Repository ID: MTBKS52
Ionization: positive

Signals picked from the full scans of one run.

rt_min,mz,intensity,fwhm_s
7.69,201.013,2.1e1,6
7.69,480.242,1.2e1,6
7.69,105.074,1.1e1,4
7.70,137.135,2.7e1,5
7.70,119.089,2.2e1,5
7.70,121.104,1.6e1,6
7.70,215.165,1.1e1,4
7.70,123.083,7.4e0,5
7.70,119.084,3.0e1,5
7.71,369.015,7.1e0,6
7.71,236.944,6.1e0,5
7.73,158.003,2.0e1,6
7.73,143.960,1.0e1,3
7.73,138.978,6.3e0,3
7.74,128.952,4.2e1,7
7.74,114.971,1.4e1,5
7.75,128.956,4.4e1,16
7.76,159.968,1.3e1,5
7.76,114.073,8.1e0,6
7.76,100.013,6.1e0,9
7.76,126.955,6.1e0,4
7.77,158.006,2.2e1,5
7.77,102.015,7.1e0,4
7.78,144.982,5.1e0,6
7.79,141.008,6.1e0,4
7.81,102.513,5.1e0,3
7.82,169.977,1.3e1,5
7.82,165.995,6.1e0,4
7.83,185.986,1.6e1,4
7.84,303.893,1.0e1,5
7.86,111.520,1.3e1,9
7.86,101.009,7.1e0,6
7.86,155.003,3.7e1,9
7.86,115.968,2.1e1,19
7.87,201.016,2.6e1,6
7.87,143.963,1.8e1,6
7.87,142.962,1.3e1,4
7.89,158.011,2.3e1,8
7.89,100.508,2.2e1,11
7.89,147.971,7.1e0,4
7.89,139.961,6.6e0,5
7.90,111.986,1.9e1,5
7.92,568.339,1.4e1,2
7.92,159.965,1.4e1,8
7.92,684.280,1.0e1,5
7.93,184.984,1.6e1,3
7.93,130.011,1.1e1,7
7.93,126.962,8.1e0,5
7.95,301.262,3.3e1,4
7.95,639.252,3.1e1,6
7.95,117.940,1.0e1,6
7.97,186.962,4.1e1,14
7.97,110.019,3.0e1,16
7.97,531.296,2.3e1,4
7.97,568.330,1.9e1,3
7.97,565.306,6.1e0,4
7.98,155.001,3.1e1,4
7.99,114.976,9.5e0,5
7.99,125.970,6.1e0,7
8.00,139.987,2.1e1,8
8.00,114.066,5.1e0,3
8.01,140.991,9.6e0,5
8.02,112.960,1.7e1,5
8.03,102.092,1.8e1,5
8.03,154.998,3.7e1,3
8.03,199.991,6.1e0,4
8.05,111.987,2.3e1,7
8.05,100.009,9.1e0,3
8.06,100.511,2.0e1,10
8.06,159.969,1.6e1,3
8.07,143.962,1.2e1,5
8.07,111.523,1.2e1,4
8.08,112.520,9.4e0,3
8.08,102.096,1.7e1,6
8.10,114.957,5.1e0,3
8.11,130.010,1.2e1,7
8.11,242.889,6.0e0,4
8.12,142.967,1.4e1,9
8.12,113.016,9.1e0,5
8.14,111.985,2.7e1,13
8.14,110.519,8.1e0,3
8.14,137.983,7.9e0,3
8.14,154.999,3.1e1,4
8.19,201.009,2.9e1,5
8.19,100.507,2.4e1,8
8.19,115.968,2.1e1,9
8.19,186.962,4.0e1,3
8.19,100.016,8.1e0,5
8.19,236.949,7.1e0,4
8.20,184.989,1.5e1,6
8.22,182.985,2.7e1,3
8.22,117.968,9.0e0,5
8.24,101.508,5.1e0,5
8.24,100.511,2.0e1,13
8.24,158.007,2.0e1,3
8.24,262.860,6.1e0,3
8.25,127.968,6.4e0,4
8.26,140.998,1.2e1,5
8.26,258.882,7.1e0,3
8.26,110.522,5.1e0,4
8.27,156.963,1.0e1,4
8.27,242.899,6.1e0,3
8.28,130.013,1.4e1,10
8.28,229.199,7.1e0,3
8.30,159.968,1.2e1,3
8.30,112.520,9.1e0,11
8.30,186.960,4.2e1,5
8.30,102.034,6.1e0,4
8.31,171.991,1.6e1,6
8.31,100.009,6.1e0,5
8.33,182.986,3.5e1,4
8.33,169.981,1.4e1,4
8.35,143.966,1.4e1,6
8.35,1461.865,5.3e0,6
8.36,201.012,3.2e1,14
8.37,149.957,6.1e0,4
8.37,100.013,6.1e0,2
8.39,199.987,7.1e0,3
8.39,158.159,7.1e0,5
8.39,171.144,6.1e0,3
8.40,115.967,2.3e1,6
8.40,139.989,1.6e1,4
8.41,160.970,5.4e0,5
8.43,101.071,6.1e0,5
8.44,201.010,2.5e1,3
8.44,111.517,1.2e1,5
8.46,111.983,2.1e1,6
8.46,112.960,1.1e1,4
8.46,113.018,9.1e0,7
8.46,110.523,5.6e0,5
8.46,241.891,2.2e1,6
8.46,142.961,1.1e1,3
8.46,497.308,9.1e0,5
8.46,228.201,7.1e0,4
8.46,149.027,5.1e0,3
8.48,155.002,3.6e1,11
8.48,143.965,1.9e1,6
8.48,169.981,1.8e1,10
8.49,102.095,2.2e1,8
8.49,159.972,1.4e1,7
8.50,112.519,9.1e0,7
8.53,100.015,6.1e0,4
8.54,102.091,2.1e1,14
8.54,113.018,9.1e0,3
8.55,102.026,8.1e0,3
8.56,149.950,7.1e0,6
8.58,184.983,1.7e1,6
8.60,116.970,6.1e0,3
8.61,176.974,6.1e0,6
8.62,241.891,2.0e1,7
8.62,100.014,1.0e1,5
8.63,111.985,2.1e1,11
8.64,154.999,3.4e1,6
8.66,157.966,5.1e0,8
8.67,115.965,2.4e1,9
8.68,147.973,7.1e0,3
8.68,143.959,2.0e1,8
8.70,102.032,7.8e0,4
8.71,117.961,1.3e1,7
8.72,258.890,1.3e1,8
8.73,139.993,2.4e1,4
8.73,114.970,1.5e1,24
8.74,182.989,3.1e1,8
8.76,110.022,2.9e1,5
8.77,142.968,1.5e1,4
8.79,115.969,2.3e1,14
8.79,126.960,6.1e0,4
8.79,100.509,2.9e1,30
8.79,158.006,2.0e1,11
8.79,241.891,1.9e1,8
8.79,140.997,1.5e1,3
8.79,145.938,1.2e1,6
8.79,125.979,5.1e0,4
8.80,275.894,8.1e0,4
8.81,186.964,4.3e1,9
8.81,112.963,1.5e1,7
8.83,110.524,6.1e0,3
8.84,117.960,1.2e1,5
8.85,111.987,2.5e1,13
8.85,115.966,2.2e1,11
8.85,213.879,6.1e0,4
8.85,155.982,5.4e0,4
8.85,199.997,7.1e0,4
8.86,159.970,1.4e1,4
8.86,144.982,7.1e0,4
8.86,145.925,6.1e0,4
8.87,140.966,7.1e0,5
8.89,185.988,1.9e1,7
8.89,112.959,1.8e1,8
8.91,183.987,1.0e1,4
8.91,112.520,9.7e0,17
8.91,101.074,5.1e0,5
8.93,143.964,1.9e1,11
8.96,155.004,4.1e1,6
8.96,102.093,2.0e1,22
9.00,182.985,2.7e1,4
9.00,160.969,5.1e0,2
9.01,110.516,7.1e0,7
9.01,111.521,1.9e1,19
9.01,114.075,1.0e1,3
9.01,291.197,7.2e0,2
9.02,102.094,1.8e1,3
9.02,185.991,1.7e1,6
9.03,142.964,1.5e1,7
9.03,145.958,1.1e1,7
9.04,102.013,8.7e0,5
9.05,115.965,2.2e1,7
9.06,165.993,5.7e0,5
9.07,139.990,2.5e1,5
9.07,440.105,6.1e0,4
9.08,145.930,9.1e0,5
9.08,106.077,5.2e0,2
9.09,111.985,1.8e1,8
9.09,129.056,9.1e0,5
9.09,101.070,7.1e0,4
9.09,110.523,6.7e0,8
9.10,826.262,1.3e1,5
9.10,258.896,1.2e1,4
9.10,420.225,9.1e0,3
9.11,433.250,3.5e1,5
9.12,487.114,2.3e1,4
9.12,268.136,1.1e1,4
9.12,263.109,9.6e0,5
9.12,355.117,9.1e0,4
9.12,369.178,2.4e1,6
9.12,489.116,2.3e1,3
9.12,791.400,1.8e1,5
9.12,101.012,9.1e0,3
9.12,101.075,7.1e0,6
9.13,419.229,4.6e1,8
9.13,425.142,1.9e1,4
9.13,490.136,5.1e0,4
9.14,241.890,2.3e1,9
9.14,795.342,1.9e1,3
9.15,201.012,2.9e1,10
9.15,185.989,1.9e1,3
9.16,155.001,3.4e1,4
9.17,112.519,9.1e0,3
9.18,143.963,2.1e1,12
9.18,172.000,1.0e1,6
9.19,184.984,1.8e1,5
9.19,303.893,9.1e0,4
9.19,102.013,8.1e0,11
9.20,112.965,1.7e1,10
9.20,145.946,1.5e1,4
9.20,243.889,7.1e0,5
9.20,101.509,6.1e0,10
9.21,100.510,2.6e1,24
9.22,147.967,6.1e0,5
9.23,130.970,4.6e1,25
9.23,113.021,8.1e0,6
9.23,155.003,2.9e1,4
9.24,111.521,1.8e1,4
9.25,100.015,1.1e1,3
9.26,154.999,3.6e1,4
9.27,149.960,6.1e0,4
9.27,109.024,5.1e0,3
9.28,110.516,5.1e0,3
9.29,169.983,1.5e1,7
9.29,172.002,1.2e1,6
9.29,165.994,6.1e0,4
9.32,140.999,9.1e0,4
9.32,155.996,5.6e0,5
9.34,201.012,3.5e1,5
9.34,115.967,2.6e1,12
9.34,137.990,1.0e1,3
9.36,158.012,1.8e1,5
9.36,102.091,1.4e1,3
9.37,143.962,2.2e1,5
9.38,160.964,6.1e0,4
9.40,186.963,4.0e1,8
9.40,139.989,2.3e1,6
9.40,142.967,1.1e1,6
9.40,101.011,8.1e0,4
9.40,117.938,6.1e0,4
9.41,115.966,2.0e1,8
9.41,111.520,1.7e1,14
9.42,182.982,2.6e1,4
9.42,145.964,1.8e1,4
9.44,102.034,7.2e0,4
9.45,111.983,2.1e1,6
9.45,147.967,1.1e1,4
9.45,142.963,1.0e1,5
9.45,112.518,1.3e1,19
9.45,159.969,1.2e1,5
9.46,126.966,8.1e0,3
9.46,114.021,5.1e0,6
9.48,185.991,1.8e1,5
9.48,156.968,5.1e0,8
9.49,114.974,1.1e1,5
9.49,101.006,6.1e0,2
9.50,242.894,8.1e0,6
9.50,117.934,5.1e0,5
9.51,139.987,2.7e1,5
9.51,184.989,2.0e1,7
9.51,169.984,1.6e1,7
9.51,176.980,7.1e0,4
9.51,101.511,6.9e0,6
9.51,236.945,5.1e0,5
9.51,102.095,1.4e1,3
9.53,115.968,2.8e1,12
9.55,184.983,2.1e1,6
9.56,155.003,3.3e1,13
9.56,130.010,1.2e1,7
9.56,171.153,7.1e0,4
9.56,126.963,6.1e0,5
9.58,100.510,3.7e1,25
9.59,201.013,2.5e1,6
9.60,165.993,1.0e1,3
9.60,144.983,6.1e0,6
9.60,102.033,5.1e0,6
9.60,199.188,5.1e0,3
9.61,143.963,2.0e1,6
9.61,241.893,1.7e1,4
9.62,167.987,6.1e0,4
9.64,130.970,4.6e1,30
9.64,112.519,1.7e1,4
9.67,169.980,1.3e1,5
9.67,142.966,1.4e1,3
9.67,243.884,1.1e1,6
9.67,102.013,7.1e0,4
9.68,293.214,9.1e0,6
9.69,100.013,8.1e0,4
9.70,275.201,1.1e1,8
9.71,171.998,1.0e1,6
9.73,158.005,1.5e1,4
9.73,114.976,1.1e1,5
9.73,156.970,7.8e0,5
9.75,184.988,2.2e1,7
9.75,115.965,1.5e1,4
9.76,102.091,1.9e1,17
9.76,156.994,7.2e0,6
9.77,201.015,2.4e1,7
9.77,113.019,1.3e1,8
9.77,140.954,9.2e0,3
9.78,117.965,1.0e1,7
9.78,129.957,5.1e0,4
9.78,115.967,2.5e1,14
9.78,107.074,5.1e0,5
9.79,130.968,3.3e1,4
9.79,241.891,2.6e1,3
9.79,110.518,5.1e0,6
9.80,130.010,1.1e1,6
9.80,114.078,6.1e0,5
9.81,159.973,1.2e1,4
9.81,114.022,7.1e0,4
9.83,111.523,1.8e1,22
9.83,258.899,1.5e1,4
9.83,156.007,9.1e0,4
9.83,114.972,8.5e0,6
9.84,186.962,4.2e1,15
9.84,155.002,3.3e1,7
9.84,130.972,3.0e1,4
9.85,112.519,1.3e1,12
9.85,110.522,8.1e0,4
9.86,100.512,3.3e1,5
9.86,110.022,3.0e1,4
9.86,101.074,1.1e1,5
9.87,303.890,8.3e0,4
9.88,201.014,3.0e1,4
9.88,183.084,3.0e1,6
9.89,241.887,2.2e1,5
9.89,111.519,1.9e1,5
9.89,126.974,5.1e0,4
9.89,138.977,6.1e0,2
9.90,186.958,2.7e1,5
9.90,156.966,7.8e0,4
9.92,130.970,4.2e1,32
9.92,110.020,4.0e1,77
9.92,139.991,2.8e1,6
9.92,143.959,1.7e1,4
9.93,201.009,2.6e1,12
9.93,158.006,2.0e1,5
9.93,113.019,1.1e1,10
9.94,100.012,1.0e1,7
9.94,114.972,9.1e0,3
9.94,101.509,7.1e0,3
9.94,160.970,5.1e0,4
9.95,130.005,9.1e0,7
9.96,140.955,7.2e0,6
9.97,155.003,3.1e1,7
9.97,140.997,1.7e1,11
9.97,148.982,5.1e0,4
9.98,145.958,1.2e1,4
9.98,176.983,5.1e0,3
9.99,304.909,5.1e0,4
10.00,112.964,1.9e1,5
10.02,186.966,2.8e1,3
10.02,113.016,1.3e1,5
10.03,128.956,4.1e1,36
10.04,130.009,8.1e0,2
10.04,114.968,5.1e0,5
10.04,101.509,5.1e0,3
10.05,111.986,1.4e1,6
10.06,142.972,1.3e1,4
10.06,117.965,8.1e0,4
10.06,156.963,6.1e0,5
10.06,101.013,5.1e0,5
10.07,184.991,2.7e1,7
10.07,139.994,2.4e1,5
